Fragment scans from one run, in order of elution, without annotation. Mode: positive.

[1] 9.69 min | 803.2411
803.2432 ... 100; 801.5630 ... 8; 447.3052 ... 7; 621.4333 ... 6; 117.0931 ... 5;
175.1379 ... 5; 772.0359 ... 4; 186.1287 ... 4; 505.3469 ... 4; 389.2641 ... 4;
563.3917 ... 3; 737.5321 ... 3; 800.5693 ... 3; 679.4758 ... 3; 226.9557 ... 2;
799.5844 ... 2; 771.5279 ... 2; 554.8884 ... 2

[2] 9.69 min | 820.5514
786.5571 ... 100; 787.0626 ... 82; 787.5645 ... 50; 788.0597 ... 19; 754.5173 ... 17;
802.9141 ... 13; 817.0887 ... 12; 816.5781 ... 12; 803.2455 ... 10; 817.5822 ... 8;
786.0529 ... 6; 785.5514 ... 5; 818.5886 ... 5; 755.5190 ... 5

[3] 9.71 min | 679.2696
365.1451 ... 100; 337.1123 ... 47; 366.1487 ... 23; 338.1176 ... 13; 677.4985 ... 6

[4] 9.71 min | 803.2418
803.2432 ... 100; 801.5686 ... 8; 447.3036 ... 4; 799.5481 ... 4; 389.2614 ... 4;
554.3843 ... 4; 771.5462 ... 3; 799.6298 ... 3; 117.0940 ... 3; 525.3640 ... 3;
772.0324 ... 3; 800.1819 ... 3; 505.3426 ... 3; 621.4380 ... 3; 737.5177 ... 3;
496.3369 ... 3; 226.9576 ... 3; 157.1075 ... 3

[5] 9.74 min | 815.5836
815.5818 ... 100; 813.5831 ... 2; 787.0638 ... 2; 786.5594 ... 2; 117.0942 ... 1;
678.6077 ... 1; 447.3081 ... 1; 812.2458 ... 1; 226.9581 ... 1; 812.5839 ... 1;
634.5925 ... 1; 812.8174 ... 1; 186.1284 ... 1; 505.3553 ... 1; 754.5229 ... 1;
621.4381 ... 1; 737.5272 ... 1; 643.5535 ... 1

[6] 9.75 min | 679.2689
365.1454 ... 100; 337.1137 ... 44; 366.1483 ... 24; 338.1166 ... 10; 677.4863 ... 6;
676.4700 ... 5; 677.5828 ... 5

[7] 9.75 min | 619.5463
619.5432 ... 100; 617.4567 ... 25; 540.0126 ... 8; 333.1723 ... 6; 478.0048 ... 5;
558.0259 ... 5; 616.4467 ... 5; 476.0090 ... 4; 616.5554 ... 3; 393.9829 ... 3;
343.2275 ... 3; 335.2373 ... 3; 541.0240 ... 2; 457.9824 ... 2; 413.9890 ... 2;
617.9586 ... 2; 616.9365 ... 2

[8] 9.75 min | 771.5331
771.5387 ... 100; 226.9576 ... 31; 769.5447 ... 15; 768.5356 ... 12; 768.7872 ... 12;
769.6064 ... 12; 643.5411 ... 10; 769.0372 ... 9; 414.3090 ... 9; 337.1131 ... 7;
769.4602 ... 7; 362.9345 ... 7; 769.9493 ... 7; 769.7735 ... 7; 769.2864 ... 6;
725.5230 ... 6; 644.5494 ... 4; 769.2048 ... 4

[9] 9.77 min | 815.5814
815.5823 ... 100; 813.6150 ... 1; 679.4727 ... 1; 337.1154 ... 1; 621.4359 ... 1;
447.3010 ... 1; 389.2618 ... 1; 505.3450 ... 1; 117.0938 ... 1; 563.3884 ... 1;
186.1282 ... 1; 812.8137 ... 1

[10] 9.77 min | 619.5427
619.5433 ... 100; 617.4531 ... 30; 540.0185 ... 16; 333.1723 ... 7; 558.0336 ... 7;
478.0125 ... 4; 456.0030 ... 4; 616.4435 ... 4; 343.2321 ... 3; 616.5113 ... 3;
413.9858 ... 3; 415.9799 ... 2; 476.0020 ... 2; 395.9784 ... 2; 617.3002 ... 2;
335.2288 ... 2; 616.5833 ... 2; 541.0241 ... 2

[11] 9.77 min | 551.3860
551.3853 ... 100; 549.4971 ... 21; 549.4245 ... 7; 548.4075 ... 5; 532.5034 ... 3;
519.3470 ... 3; 338.1141 ... 3; 549.3909 ... 3; 265.1560 ... 3; 337.1179 ... 3

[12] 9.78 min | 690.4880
690.4914 ... 100; 625.4382 ... 21; 226.9562 ... 14; 687.4755 ... 13; 687.5342 ... 12;
626.4370 ... 11; 623.4195 ... 8; 688.6320 ... 7; 688.5539 ... 7; 552.5502 ... 6;
216.9280 ... 4; 688.4928 ... 4

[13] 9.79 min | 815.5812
815.5813 ... 100; 337.1121 ... 1; 505.3466 ... 1; 447.3062 ... 1; 621.4315 ... 1;
117.0945 ... 1; 679.4720 ... 1; 389.2608 ... 1; 563.3904 ... 1

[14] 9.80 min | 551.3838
551.3843 ... 100; 549.4940 ... 14; 549.4268 ... 3

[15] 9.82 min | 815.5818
815.5812 ... 100; 337.1124 ... 1; 563.3906 ... 1; 505.3503 ... 1; 679.4781 ... 1;
389.2601 ... 1; 621.4354 ... 1

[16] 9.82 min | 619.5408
619.5414 ... 100; 617.4543 ... 43; 540.0184 ... 13; 616.4435 ... 5; 478.0013 ... 5;
333.1796 ... 4; 617.3751 ... 3; 558.0301 ... 3; 393.9799 ... 2; 344.2426 ... 2;
476.0072 ... 2; 341.2114 ... 2; 541.0295 ... 2

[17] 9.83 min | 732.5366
732.5322 ... 100; 729.5541 ... 7; 729.0090 ... 6; 414.3116 ... 5; 730.5391 ... 4;
714.7375 ... 4; 714.4985 ... 4; 730.8982 ... 4; 226.9570 ... 3; 730.8349 ... 2;
679.4781 ... 2; 452.2787 ... 2

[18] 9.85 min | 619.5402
619.5418 ... 100; 617.4526 ... 27; 540.0172 ... 12; 333.1751 ... 5; 558.0311 ... 4;
478.0051 ... 4; 476.0034 ... 3; 616.4509 ... 3; 617.3823 ... 3; 413.9889 ... 2;
316.2101 ... 2; 393.9786 ... 2; 415.9750 ... 2; 616.6072 ... 2; 616.5475 ... 2;
617.3370 ... 2; 617.5694 ... 1; 343.2229 ... 1

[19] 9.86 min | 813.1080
679.4766 ... 100; 505.3477 ... 83; 621.4327 ... 80; 447.3036 ... 65; 563.3884 ... 62;
389.2600 ... 59; 795.5609 ... 49; 737.5146 ... 42; 117.0922 ... 42; 811.5809 ... 40;
175.1380 ... 40; 215.1503 ... 38; 233.1804 ... 37; 809.5714 ... 36; 313.2024 ... 31;
186.1282 ... 31; 331.2227 ... 28; 157.1275 ... 27

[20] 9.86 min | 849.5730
815.5802 ... 100; 816.0818 ... 86; 816.5842 ... 48; 817.0828 ... 21; 817.5798 ... 5;
226.9565 ... 4

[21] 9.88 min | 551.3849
551.3853 ... 100; 549.4960 ... 15; 549.4345 ... 3; 337.1132 ... 2; 338.1130 ... 2;
142.9418 ... 2; 548.4106 ... 1

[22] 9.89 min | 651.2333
337.1131 ... 100; 338.1165 ... 21; 649.4902 ... 18

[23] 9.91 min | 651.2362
337.1133 ... 100; 649.4902 ... 19; 338.1178 ... 19

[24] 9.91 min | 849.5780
815.5803 ... 100; 816.0841 ... 100; 816.5860 ... 60; 845.6035 ... 37; 846.1085 ... 33;
817.0888 ... 22; 846.6069 ... 20; 158.9674 ... 12; 226.9582 ... 10; 337.1185 ... 10;
847.6066 ... 8; 803.2436 ... 8; 90.9793 ... 4; 815.0826 ... 4; 643.5478 ... 4;
802.9034 ... 4; 847.1124 ... 4; 847.2583 ... 4

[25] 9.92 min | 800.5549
800.5568 ... 100; 797.6699 ... 11; 797.6055 ... 6; 798.6358 ... 6; 798.5610 ... 6;
797.5400 ... 5; 226.9578 ... 5; 117.0939 ... 4; 621.4319 ... 4; 447.2990 ... 4;
679.4746 ... 4; 563.3953 ... 3; 780.0501 ... 3; 175.1383 ... 3; 389.2658 ... 3;
438.3000 ... 3; 779.7868 ... 3; 795.5586 ... 3

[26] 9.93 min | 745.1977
745.1969 ... 100; 742.6057 ... 20; 741.6038 ... 20; 725.5168 ... 14; 725.8519 ... 12;
726.1837 ... 11; 743.5233 ... 10; 743.5679 ... 8; 743.0307 ... 5; 678.6229 ... 5;
743.2699 ... 4; 725.7636 ... 4; 487.3172 ... 4; 726.5153 ... 4; 226.9552 ... 3;
679.4937 ... 3; 496.3464 ... 3; 726.2551 ... 3

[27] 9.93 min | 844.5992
844.6020 ... 100; 841.9389 ... 35; 842.2743 ... 34; 841.6055 ... 34; 842.6044 ... 18;
815.5822 ... 13; 816.0860 ... 7; 842.9399 ... 7; 841.6948 ... 4; 226.9556 ... 3;
158.9667 ... 3; 842.7032 ... 2; 817.0823 ... 2; 841.4708 ... 1

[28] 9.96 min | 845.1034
845.1037 ... 100; 841.9388 ... 18; 841.5978 ... 13; 842.2696 ... 13; 842.6066 ... 7;
842.9452 ... 3; 843.5851 ... 3; 815.5783 ... 3; 841.6765 ... 2; 816.0769 ... 2;
843.2808 ... 2; 447.3026 ... 1; 226.9552 ... 1; 842.6960 ... 1; 816.5782 ... 1;
505.3377 ... 1; 843.3344 ... 1

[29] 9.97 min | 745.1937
745.1983 ... 100; 741.5978 ... 14; 725.5197 ... 10; 262.2603 ... 9; 742.6066 ... 8;
743.5743 ... 7; 226.9569 ... 7; 743.5160 ... 7; 726.1829 ... 6; 725.8477 ... 6;
742.5522 ... 5; 263.2665 ... 4; 743.2656 ... 4; 726.5208 ... 4; 741.5189 ... 3;
743.0092 ... 3; 409.2776 ... 3; 726.0068 ... 2

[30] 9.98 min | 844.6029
844.6027 ... 100; 841.9368 ... 7; 841.6014 ... 5; 842.2724 ... 5; 842.6075 ... 3;
842.9391 ... 2; 447.3034 ... 1; 679.4744 ... 1; 621.4323 ... 1; 186.1305 ... 1;
841.6880 ... 1; 737.5234 ... 1; 505.3467 ... 1

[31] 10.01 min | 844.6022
844.6025 ... 100; 841.9377 ... 3; 842.2712 ... 3; 841.6019 ... 2; 842.6067 ... 2;
447.3027 ... 1; 505.3475 ... 1; 842.9352 ... 1; 563.3894 ... 1; 621.4350 ... 1;
389.2594 ... 1; 737.5186 ... 1

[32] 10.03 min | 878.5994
844.6035 ... 100; 845.1052 ... 84; 845.6088 ... 50; 846.1071 ... 24; 846.6100 ... 6

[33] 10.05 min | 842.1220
117.0938 ... 100; 563.3884 ... 82; 447.3029 ... 82; 737.5185 ... 80; 621.4349 ... 78;
226.9573 ... 72; 679.4749 ... 72; 505.3419 ... 69; 389.2582 ... 65; 839.5735 ... 60;
186.1297 ... 56; 795.5600 ... 55; 215.1519 ... 54; 233.1802 ... 53; 175.1366 ... 50;
838.5801 ... 49; 838.2539 ... 47; 839.0715 ... 43

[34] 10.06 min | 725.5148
725.5104 ... 100; 723.5211 ... 12; 722.0145 ... 12; 722.5192 ... 9; 721.9080 ... 8;
414.3170 ... 8; 710.7437 ... 6; 117.0928 ... 5; 339.2725 ... 5; 175.1372 ... 5;
471.3160 ... 4; 349.3040 ... 4

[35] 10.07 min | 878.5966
844.6016 ... 100; 845.1025 ... 97; 845.6055 ... 61; 846.1082 ... 21; 846.6063 ... 8;
876.6144 ... 4

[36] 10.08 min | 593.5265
593.5246 ... 100; 570.7325 ... 13; 571.0644 ... 11; 571.4023 ... 8; 591.4605 ... 5;
142.9415 ... 5; 591.4028 ... 4; 226.9573 ... 2; 590.4257 ... 2; 590.4751 ... 2;
590.5359 ... 2; 591.5283 ... 2; 571.7274 ... 2; 590.7446 ... 2

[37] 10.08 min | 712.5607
414.3099 ... 100; 643.5414 ... 53; 710.2480 ... 40; 710.5040 ... 34; 339.2792 ... 32;
415.3100 ... 19; 710.0005 ... 18; 709.5723 ... 18; 644.5469 ... 17; 645.4648 ... 16;
710.7546 ... 14; 229.1664 ... 12; 215.1857 ... 11; 709.4992 ... 10; 158.0857 ... 10;
366.1472 ... 8; 321.2653 ... 7; 692.7368 ... 7

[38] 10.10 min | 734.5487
734.5501 ... 100; 732.5107 ... 7; 732.2720 ... 5; 454.3021 ... 3; 226.9570 ... 3;
732.7598 ... 3; 733.0094 ... 2; 731.5710 ... 2; 409.2830 ... 1; 421.2488 ... 1;
175.1427 ... 1; 659.5304 ... 1; 714.9896 ... 1; 455.3178 ... 1; 476.2875 ... 1;
732.0231 ... 1; 731.4866 ... 1; 716.5328 ... 1

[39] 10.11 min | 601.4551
317.1805 ... 100; 601.4569 ... 33; 318.1831 ... 22; 411.3719 ... 18; 319.1906 ... 4

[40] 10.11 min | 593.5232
593.5248 ... 100; 571.0694 ... 13; 590.0798 ... 10; 570.7317 ... 10; 590.4217 ... 9;
571.3986 ... 9; 591.4615 ... 5; 590.7431 ... 4; 252.8824 ... 4; 591.0836 ... 4;
591.4270 ... 4; 142.9427 ... 3; 591.3851 ... 3; 195.1072 ... 2; 571.7427 ... 2;
158.9682 ... 2; 320.8726 ... 2; 264.2715 ... 2

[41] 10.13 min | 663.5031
663.5063 ... 100; 576.4730 ... 12; 421.2798 ... 12; 661.4800 ... 7; 577.4731 ... 6;
128.0321 ... 3; 226.9577 ... 3; 645.4962 ... 3; 660.5188 ... 3; 422.2772 ... 3;
334.2415 ... 3; 646.5011 ... 2; 661.4108 ... 2; 660.4603 ... 2; 158.9706 ... 2;
661.9755 ... 2; 578.4800 ... 2; 251.1295 ... 2

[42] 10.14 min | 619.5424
619.5408 ... 100; 540.0206 ... 13; 617.4543 ... 9; 558.0283 ... 4; 476.0075 ... 3;
477.9954 ... 3; 616.4571 ... 3; 617.3982 ... 3; 158.9676 ... 2; 571.0688 ... 2;
216.9289 ... 2; 413.9875 ... 2; 393.9767 ... 2; 455.9953 ... 2; 616.5648 ... 2;
211.1024 ... 2; 361.2419 ... 2; 541.0186 ... 2

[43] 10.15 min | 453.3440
187.0410 ... 100; 453.3429 ... 14; 188.0450 ... 11; 205.0506 ... 5

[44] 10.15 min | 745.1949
745.1960 ... 100; 743.5609 ... 4; 742.5266 ... 2; 467.3163 ... 2; 741.5934 ... 1;
496.3419 ... 1; 554.3943 ... 1; 742.6082 ... 1; 743.0250 ... 1; 725.5067 ... 1;
679.4793 ... 1; 525.3567 ... 1; 612.4207 ... 1; 743.4612 ... 1; 409.2802 ... 1;
554.8849 ... 1; 737.5159 ... 1; 438.3021 ... 1

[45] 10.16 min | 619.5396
619.5404 ... 100; 617.4525 ... 8; 540.0152 ... 6; 478.0010 ... 5; 558.0207 ... 3;
617.3968 ... 3; 616.4441 ... 2; 476.0042 ... 2; 617.5358 ... 2; 616.5700 ... 2;
617.9496 ... 2; 164.9272 ... 2; 226.9525 ... 2; 361.2495 ... 2; 455.9916 ... 2;
616.9520 ... 2; 617.8745 ... 2; 216.9294 ... 1

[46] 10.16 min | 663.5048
663.5025 ... 100; 421.2735 ... 9; 661.5219 ... 8; 576.4692 ... 8; 661.4731 ... 5;
661.4327 ... 4; 660.4757 ... 4; 251.1311 ... 4; 226.9565 ... 3; 158.9698 ... 3;
577.4782 ... 2; 646.4892 ... 2; 334.2414 ... 2; 660.4396 ... 2; 365.1434 ... 2;
645.4922 ... 2; 660.0931 ... 2; 621.4456 ... 2

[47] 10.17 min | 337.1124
337.1129 ... 100; 335.1900 ... 10

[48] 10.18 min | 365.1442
365.1436 ... 100; 90.9786 ... 38; 158.9673 ... 18; 226.9574 ... 6; 363.2256 ... 3;
105.0357 ... 3

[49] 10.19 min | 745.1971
745.1962 ... 100; 743.5744 ... 3; 743.5180 ... 2; 409.2787 ... 2; 742.5266 ... 1;
525.3622 ... 1; 742.5831 ... 1; 447.3017 ... 1; 725.9902 ... 1; 621.4290 ... 1;
226.9582 ... 1; 496.3370 ... 1; 743.0281 ... 1; 742.6715 ... 1; 743.2673 ... 1;
438.3021 ... 1; 380.7644 ... 1; 737.5202 ... 1

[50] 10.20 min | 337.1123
337.1127 ... 100; 335.1932 ... 15

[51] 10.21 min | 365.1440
365.1441 ... 100; 90.9791 ... 31; 158.9686 ... 17; 226.9554 ... 7; 243.1039 ... 5;
363.2159 ... 4; 105.0358 ... 2

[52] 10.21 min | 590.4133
590.4133 ... 100; 587.5636 ... 5; 588.5676 ... 2; 587.4756 ... 1; 389.2609 ... 1;
447.2978 ... 1; 563.3879 ... 1; 142.9429 ... 1

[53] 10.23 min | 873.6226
873.6232 ... 100; 505.3467 ... 1; 447.3019 ... 1; 737.5144 ... 1; 679.4745 ... 1;
871.6068 ... 1; 563.3910 ... 1

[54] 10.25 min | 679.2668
365.1443 ... 100; 337.1138 ... 45; 366.1476 ... 28; 338.1143 ... 14; 677.5741 ... 9;
676.4955 ... 4

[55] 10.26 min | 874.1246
874.1251 ... 100; 872.6187 ... 3; 621.4346 ... 1; 679.4741 ... 1; 505.3468 ... 1;
447.3053 ... 1; 737.5193 ... 1; 563.3892 ... 1

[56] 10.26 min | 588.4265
586.5770 ... 100; 563.3853 ... 77; 447.3043 ... 68; 585.4534 ... 57; 389.2599 ... 54;
505.3466 ... 54; 467.3202 ... 53; 333.2093 ... 45; 585.5236 ... 43; 585.3926 ... 41;
331.2188 ... 36; 585.3248 ... 36; 438.2958 ... 34; 409.2725 ... 33; 467.8226 ... 32

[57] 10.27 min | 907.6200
873.6239 ... 100; 874.1268 ... 94; 874.6283 ... 61; 875.1246 ... 19; 875.6236 ... 9

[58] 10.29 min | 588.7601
447.3020 ... 100; 389.2556 ... 80; 563.3954 ... 76; 505.3436 ... 73; 409.2759 ... 72;
586.5798 ... 69; 380.2528 ... 54; 313.2040 ... 52; 438.2995 ... 50; 585.4387 ... 47

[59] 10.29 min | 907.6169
873.6227 ... 100; 874.1224 ... 91; 874.6232 ... 56; 875.1287 ... 26; 875.6260 ... 5

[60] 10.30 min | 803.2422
803.2394 ... 100; 801.6242 ... 15; 801.5682 ... 7; 226.9571 ... 7; 745.1916 ... 4;
744.8594 ... 4; 800.5437 ... 4; 438.2972 ... 3; 745.5320 ... 3; 800.6287 ... 3;
745.8760 ... 3; 799.5798 ... 2; 732.5300 ... 2; 799.5338 ... 2; 784.2805 ... 2;
158.9651 ... 2; 800.3931 ... 2; 790.7975 ... 2

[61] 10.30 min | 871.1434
621.4341 ... 100; 563.3870 ... 89; 737.5187 ... 89; 679.4760 ... 89; 447.3029 ... 81;
505.3428 ... 79; 117.0937 ... 63; 186.1286 ... 59; 215.1507 ... 49; 389.2585 ... 45;
175.1371 ... 42; 506.3510 ... 42; 795.5579 ... 40; 157.1063 ... 39; 680.4769 ... 36;
869.5945 ... 36; 157.1255 ... 34; 564.3885 ... 33

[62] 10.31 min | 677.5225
677.5226 ... 100; 365.1441 ... 93; 337.1123 ... 47; 366.1490 ... 18; 435.2894 ... 12;
590.4872 ... 10; 338.1145 ... 8; 675.5427 ... 7

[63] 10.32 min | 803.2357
803.2399 ... 100; 801.6224 ... 22; 801.5740 ... 11; 226.9566 ... 7; 745.5302 ... 5;
784.2847 ... 4; 158.9671 ... 3; 800.5828 ... 3; 800.6629 ... 3; 745.2007 ... 3;
117.0925 ... 3; 799.6100 ... 3; 799.5648 ... 2; 744.8638 ... 2; 362.9337 ... 2;
799.2923 ... 2; 380.2523 ... 2; 525.3600 ... 2

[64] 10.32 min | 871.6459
621.4318 ... 100; 679.4760 ... 87; 563.3849 ... 75; 737.5190 ... 72; 505.3450 ... 69;
117.0937 ... 67; 389.2608 ... 58; 447.3018 ... 56; 795.5627 ... 51; 157.1079 ... 46;
186.1266 ... 44; 869.0812 ... 34; 215.1468 ... 33; 175.1380 ... 31; 868.5794 ... 31;
680.4731 ... 29; 853.6045 ... 29; 99.0820 ... 27

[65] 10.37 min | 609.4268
609.4271 ... 100; 607.5380 ... 14; 590.0806 ... 6; 590.4158 ... 5; 607.9226 ... 4;
606.4657 ... 4; 590.7453 ... 3; 158.9685 ... 2; 129.9923 ... 2; 606.5228 ... 2;
226.9541 ... 2; 607.4111 ... 2; 265.9669 ... 1; 270.9821 ... 1; 135.0033 ... 1

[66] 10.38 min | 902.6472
902.6445 ... 100; 874.1265 ... 10; 873.6230 ... 10; 226.9563 ... 4; 874.6238 ... 3;
899.9756 ... 3; 900.3049 ... 3; 699.5050 ... 2; 900.6498 ... 2; 900.9662 ... 2;
627.4462 ... 2; 899.6539 ... 2; 563.3813 ... 1; 795.5623 ... 1; 876.6456 ... 1;
767.4975 ... 1; 430.9225 ... 1; 875.1142 ... 1

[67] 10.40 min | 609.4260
609.4257 ... 100; 607.5386 ... 6; 607.9176 ... 2; 606.4521 ... 1; 590.4135 ... 1;
158.9675 ... 1; 90.9774 ... 1; 129.9907 ... 1; 226.9542 ... 1; 590.0749 ... 1;
607.4045 ... 1; 447.3000 ... 1; 438.2889 ... 1; 306.2873 ... 1; 337.1039 ... 1;
505.3455 ... 1; 200.9545 ... 1; 496.3407 ... 1

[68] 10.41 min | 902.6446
902.6420 ... 100; 226.9543 ... 2; 873.6206 ... 2; 874.1176 ... 2; 899.6525 ... 1;
899.9769 ... 1; 679.4701 ... 1; 900.3196 ... 1; 900.9697 ... 1; 874.6263 ... 1;
117.0951 ... 1; 699.5043 ... 1; 900.6531 ... 1; 737.5097 ... 1; 505.3451 ... 1;
447.3043 ... 1; 621.4277 ... 1; 362.9311 ... 1

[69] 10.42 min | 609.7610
609.7605 ... 100; 607.5397 ... 5; 607.4910 ... 1; 606.4630 ... 1; 447.2966 ... 1;
307.3154 ... 1; 389.2564 ... 1; 496.3381 ... 1; 505.3467 ... 1; 607.9242 ... 1;
306.2888 ... 1; 608.1730 ... 1; 226.9580 ... 1

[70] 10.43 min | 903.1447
903.1451 ... 100; 901.6372 ... 4; 226.9570 ... 1; 447.3004 ... 1; 117.0923 ... 1;
505.3409 ... 1; 874.1173 ... 1; 873.6216 ... 1; 899.9735 ... 1; 389.2609 ... 1;
621.4302 ... 1; 679.4733 ... 1; 900.6468 ... 1; 563.3907 ... 1

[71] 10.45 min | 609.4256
609.4253 ... 100; 607.5398 ... 2; 505.3445 ... 1

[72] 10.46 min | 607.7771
605.4615 ... 100; 265.9675 ... 77; 129.9898 ... 74; 389.2596 ... 74; 505.3454 ... 64;
447.3058 ... 64; 605.5187 ... 56; 158.9684 ... 51; 313.2063 ... 49; 438.3018 ... 48;
563.3909 ... 44; 337.1118 ... 42; 409.2705 ... 38; 496.3424 ... 37; 226.9551 ... 37;
604.4507 ... 36; 467.3209 ... 35

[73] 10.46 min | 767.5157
745.1940 ... 100; 744.8596 ... 86; 745.5273 ... 85; 226.9564 ... 72; 764.5425 ... 68;
764.2074 ... 46; 764.8760 ... 43; 745.8632 ... 39; 765.6019 ... 28; 746.1964 ... 27;
765.5385 ... 24; 751.2592 ... 16; 765.2039 ... 16; 763.8658 ... 13; 765.8634 ... 12;
765.7712 ... 9; 745.4562 ... 8; 751.5063 ... 8

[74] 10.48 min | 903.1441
903.1432 ... 100; 901.6318 ... 2; 679.4750 ... 1; 621.4250 ... 1; 447.2987 ... 1;
563.3885 ... 1

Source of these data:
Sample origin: Homo sapiens
Acquired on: impact
Material: Urine
Method: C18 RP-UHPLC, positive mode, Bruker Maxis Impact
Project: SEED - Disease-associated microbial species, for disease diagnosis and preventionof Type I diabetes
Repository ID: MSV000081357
